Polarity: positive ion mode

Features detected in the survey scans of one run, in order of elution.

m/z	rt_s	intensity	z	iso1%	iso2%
515.316	370	7.3e3	2	59	-
336.222	370	6.9e3	-	-	-
603.299	370	5.6e3	1	36	-
564.313	370	4.9e3	1	42	-
280.174	370	4.9e3	2	47	-
496.742	370	4.8e3	-	-	-
450.197	371	6.9e3	1	18	-
332.332	372	7.4e3	1	26	-
236.999	373	4.4e3	-	-	-
125.087	373	4.7e3	-	-	-
126.991	374	4.7e3	-	-	-
279.092	374	9.1e3	1	26	-
272.936	374	6.6e3	-	-	-
504.312	374	6.1e3	-	-	-
81.521	374	2.0e4	-	-	-
184.002	374	9.5e3	-	-	-
504.307	374	6.7e3	1	28	-
605.549	374	6.3e3	-	-	-
796.538	375	1.0e4	1	43	-
303.231	375	8.5e3	1	23	-
292.655	375	7.5e3	2	35	-
463.302	375	4.4e3	-	-	-
546.355	375	2.5e4	1	27	6
757.469	376	1.2e4	1	35	-
329.208	376	4.6e3	-	-	-
291.254	376	2.2e4	1	17	-
336.309	376	1.9e4	1	19	-
255.628	376	1.7e4	2	20	-
538.244	376	1.1e4	1	30	-
288.600	376	6.0e3	-	-	-
555.234	376	5.8e3	-	-	-
265.596	376	4.7e3	-	-	-
568.333	376	4.5e3	1	39	-
560.223	376	4.5e3	-	-	-
335.278	376	2.6e4	-	-	-
490.223	376	1.1e4	1	21	-
380.335	376	7.6e3	-	-	-
151.096	376	6.9e3	-	-	-
510.214	376	4.7e3	-	-	-
473.268	377	1.5e4	2	53	-
